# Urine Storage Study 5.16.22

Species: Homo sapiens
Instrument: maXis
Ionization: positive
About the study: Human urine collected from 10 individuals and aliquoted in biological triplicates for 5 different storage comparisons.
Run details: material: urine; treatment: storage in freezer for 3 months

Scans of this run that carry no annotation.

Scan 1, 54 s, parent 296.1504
85.029:78
86.031:9
107.049:36
114.068:5
133.071:6
136.061:100
144.067:6
166.078:5
194.115:5
216.103:8
237.074:9
296.150:28

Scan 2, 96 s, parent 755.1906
147.077:5
259.075:42
260.081:6
265.121:11
277.086:100
278.088:6
287.099:81
288.104:10
295.093:5
303.069:6
321.074:12
339.085:20
344.128:36
345.131:5
395.135:9
462.171:7
479.199:20
480.197:6
491.082:27
492.072:5
509.096:19
523.186:18
567.177:66
568.176:35
569.175:6

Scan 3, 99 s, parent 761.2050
232.988:10
233.985:3
259.078:4
265.120:4
287.101:100
288.104:14
289.106:4
308.086:3
309.085:31
310.087:4
553.179:4

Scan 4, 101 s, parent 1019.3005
259.075:7
265.120:5
277.085:17
287.100:29
288.105:3
339.089:5
344.129:9
345.133:3
479.194:12
491.081:14
509.092:9
523.187:12
524.189:4
553.192:3
567.178:100
568.180:39
569.181:10
755.189:16
756.192:6
855.358:3

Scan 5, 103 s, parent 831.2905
259.076:32
265.117:11
277.086:49
278.094:5
287.098:6
303.072:5
309.083:6
344.130:31
362.134:5
377.119:5
395.127:5
462.167:5
479.193:15
523.186:14
524.203:6
567.178:100
568.181:32
569.177:8

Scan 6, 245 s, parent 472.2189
123.117:4
137.095:5
149.023:7
165.091:100
166.095:17
261.149:9
263.130:11
293.134:4
295.188:7

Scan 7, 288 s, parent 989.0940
141.016:3
199.019:4
247.004:4
249.006:9
251.004:3
255.211:3
273.222:18
274.224:4
291.232:6
307.029:9
308.030:4
309.028:9
310.028:3
311.029:5
329.008:19
330.017:7
331.008:20
332.013:4
351.268:3
431.239:3
489.248:3
505.042:100
506.048:20
507.041:60
508.045:21
509.040:10
521.013:6
523.042:4
527.023:10
527.288:6
528.033:4
539.021:4
557.031:5

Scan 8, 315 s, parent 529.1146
129.070:15
158.976:42
160.973:18
275.039:100
276.042:19
277.036:74
278.038:12
279.031:4
336.056:7

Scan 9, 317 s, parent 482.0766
94.068:4
113.021:4
120.044:6
142.064:13
143.070:3
158.976:55
159.978:3
160.075:4
160.974:21
161.081:3
162.112:10
186.986:5
193.080:3
252.057:3
253.066:8
288.032:15
289.038:4
290.031:9
306.046:100
307.048:14
307.224:4
308.042:56
309.049:6

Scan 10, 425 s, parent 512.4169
89.059:33
133.086:100
134.089:9
151.099:7
177.110:19
221.138:6
283.180:7
327.203:48
328.202:5
329.209:5

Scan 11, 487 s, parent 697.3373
279.159:4
337.022:12
393.087:20
394.084:5
469.111:4
525.179:15
526.193:6
581.244:100
582.250:23
583.244:7
637.232:4
637.306:63
638.304:21
639.311:6
659.285:23
660.290:7

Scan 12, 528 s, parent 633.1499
123.041:1
153.053:1
223.062:2
225.050:1
283.047:1
285.013:2
286.009:1
287.010:1
300.059:2
301.067:2
355.062:2
356.070:1
357.067:6
358.064:2
359.062:1
371.105:2
373.099:1
431.090:2
631.324:1
633.151:100

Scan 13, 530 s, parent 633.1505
123.041:1
167.056:1
181.084:1
197.082:1
209.076:1
223.065:3
224.063:2
225.062:3
226.046:3
227.043:1
269.000:1
283.048:2
285.013:2
286.015:1
287.008:2
299.060:5
300.062:2
301.064:3
345.156:1
355.070:4
356.072:4
357.066:8
358.065:2
361.029:3
362.027:1
371.104:1
373.096:1
375.089:1
631.478:1
633.150:100

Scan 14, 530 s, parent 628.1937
73.048:14
92.059:5
123.041:4
147.066:4
149.045:9
167.055:7
191.027:4
209.029:4
223.063:59
224.062:11
225.044:15
226.039:7
227.041:4
266.996:10
281.050:12
285.010:41
286.011:14
295.152:4
299.060:40
300.062:15
301.060:6
303.021:5
329.155:4
341.027:5
355.069:100
356.069:41
357.067:21
358.060:4
359.028:22
360.027:9
361.026:4
371.103:12
372.108:5
373.099:5
429.089:9
445.124:4

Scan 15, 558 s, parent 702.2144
73.047:6
91.058:4
123.042:5
147.064:5
149.045:7
167.057:7
223.063:39
224.062:10
225.043:22
227.049:4
239.095:7
267.001:9
268.002:4
281.052:10
282.055:4
285.009:43
286.013:7
287.009:4
297.083:11
299.063:50
300.064:18
341.019:15
342.020:4
355.071:100
356.069:36
357.070:16
358.067:4
359.028:43
360.025:12
361.026:7
371.102:20
372.102:8
373.088:8
429.090:24
430.089:9
445.120:5

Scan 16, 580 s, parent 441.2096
89.059:60
121.065:65
123.042:94
137.056:99
165.052:52
177.089:77
181.086:63
209.079:77
209.112:55
221.117:59
233.190:52
235.131:46
237.113:100
249.103:51
250.116:43
251.089:63
261.094:42
295.153:42
311.143:47
441.207:44

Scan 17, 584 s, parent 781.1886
73.048:2
123.040:2
149.045:3
167.054:3
181.083:2
221.121:2
223.062:5
224.065:3
225.057:3
266.996:2
268.997:2
281.049:3
285.011:3
286.014:4
295.153:3
299.062:4
300.061:2
301.060:5
343.022:2
355.071:13
356.069:6
357.069:7
358.073:6
359.028:3
360.029:3
361.026:5
371.098:3
372.102:3
373.102:5
374.072:2
417.038:2
429.085:2
430.089:2
431.088:3
779.412:2
781.189:100

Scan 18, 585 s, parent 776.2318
73.046:11
123.040:6
137.057:6
149.046:9
167.055:10
181.085:6
193.083:5
211.100:5
223.063:24
224.063:6
225.044:9
239.089:6
281.049:16
285.010:26
286.015:6
295.153:5
298.081:6
299.062:42
300.063:15
301.065:6
341.019:5
355.071:100
356.070:31
357.068:23
358.064:5
359.028:32
360.030:9
361.028:11
371.101:36
372.104:8
373.087:7
429.089:15
430.096:8
431.089:6
445.120:11
503.103:6

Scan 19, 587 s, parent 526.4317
99.047:43
109.101:33
133.086:85
139.111:33
164.080:47
165.048:32
181.085:57
197.074:38
209.078:40
211.094:39
237.106:39
265.104:47
267.121:61
279.121:64
293.136:37
295.118:31
295.144:31
297.126:34
327.206:33
336.193:44
397.185:31
523.601:100
524.605:60

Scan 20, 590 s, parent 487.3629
133.094:5
137.055:13
165.090:6
197.078:9
209.076:10
255.121:5
359.208:5
487.360:100

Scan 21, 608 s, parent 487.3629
89.062:5
114.066:6
123.042:12
137.057:5
137.096:5
181.082:10
209.077:15
281.138:5
485.247:7
485.347:6
487.361:100

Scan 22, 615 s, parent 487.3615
114.064:5
123.041:9
123.080:5
137.055:4
147.081:6
193.082:5
197.080:6
207.099:6
209.079:11
223.095:8
233.193:5
255.120:6
487.362:100

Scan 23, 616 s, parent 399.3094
95.085:7
109.066:5
121.066:20
123.042:9
133.083:12
165.050:5
183.061:6
193.084:5
209.077:16
237.111:9
271.152:7
399.309:100

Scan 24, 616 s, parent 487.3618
123.042:6
123.080:5
124.046:4
125.025:4
181.081:7
193.084:5
209.076:11
224.101:4
235.133:8
339.142:5
485.345:5
487.360:100

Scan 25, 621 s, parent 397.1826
83.086:41
93.069:48
121.064:76
123.042:100
128.104:36
165.086:43
179.068:33
193.082:64
209.076:76
237.110:45
283.118:40
309.173:41
395.199:43

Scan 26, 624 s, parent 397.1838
121.064:100
123.041:45
124.048:33
133.085:44
150.065:30
165.092:46
193.079:43
209.078:100
249.114:34
267.119:30
271.153:45

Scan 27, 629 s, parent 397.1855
89.062:52
97.102:39
121.064:46
123.042:100
165.054:39
165.090:72
179.069:42
209.079:66
211.095:42
223.093:60
233.192:40
265.108:45
335.183:35
337.125:51

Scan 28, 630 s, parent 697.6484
123.041:7
163.151:4
165.053:4
179.070:4
197.081:6
209.078:7
211.093:6
223.092:5
295.151:4
339.133:4
411.200:4
697.645:100

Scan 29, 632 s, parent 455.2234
93.071:33
123.041:100
181.083:41
191.070:25
197.080:40
197.118:27
207.097:28
209.079:44
211.096:39
237.108:31
251.093:45
311.145:31
311.189:26
323.142:30
453.215:33
453.246:38

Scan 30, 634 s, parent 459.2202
121.065:7
123.041:10
137.058:6
197.079:4
223.095:4
237.109:7
251.123:4
271.117:5
341.157:4
457.349:100

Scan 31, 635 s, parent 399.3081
89.061:6
114.065:6
121.064:26
123.040:16
207.107:5
209.083:5
251.089:6
251.128:8
253.139:5
399.308:100

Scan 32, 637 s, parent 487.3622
89.060:8
123.041:12
123.081:5
125.060:5
137.056:8
181.083:4
195.072:5
205.084:4
225.069:5
267.124:5
269.136:4
297.136:5
487.362:100

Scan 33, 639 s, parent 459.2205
123.042:10
123.082:5
137.095:5
149.136:5
197.079:11
255.125:7
269.138:9
457.348:100

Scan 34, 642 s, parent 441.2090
89.061:58
121.065:28
123.041:69
133.085:54
137.057:38
165.055:32
165.088:46
177.089:34
179.068:49
195.097:38
197.077:31
209.081:55
233.189:33
237.107:100
239.154:33
251.125:35
255.120:48
277.216:38
323.151:43
381.185:30
439.222:28

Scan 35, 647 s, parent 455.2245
113.063:33
123.043:100
137.059:33
193.083:63
207.098:38
209.084:62
219.139:30
235.136:32
251.128:33
253.138:29
295.151:36
309.168:33
325.167:33
397.180:42
453.204:44
455.222:48

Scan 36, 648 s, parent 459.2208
123.043:17
137.056:12
139.074:6
181.084:6
195.095:6
197.080:11
237.105:9
457.348:100

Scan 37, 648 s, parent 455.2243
89.059:37
123.041:60
137.058:49
169.050:39
197.082:72
207.096:52
209.076:49
223.095:39
237.112:42
253.106:35
267.120:100
295.155:58
455.229:35

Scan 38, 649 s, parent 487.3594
114.068:4
115.076:5
121.063:7
123.040:4
197.079:5
209.075:10
251.123:4
487.361:100

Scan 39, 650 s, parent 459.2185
123.041:13
137.056:8
139.036:5
163.071:5
177.089:6
179.065:5
179.106:5
183.062:5
193.084:5
197.077:12
457.351:100

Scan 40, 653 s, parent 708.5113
239.090:4
383.138:7
439.203:15
440.206:5
495.199:3
495.263:83
496.272:28
497.272:4
551.328:86
552.330:34
553.340:8
607.391:100
608.392:37
609.392:7
663.451:83
664.456:43
665.457:6
687.471:6
708.510:21
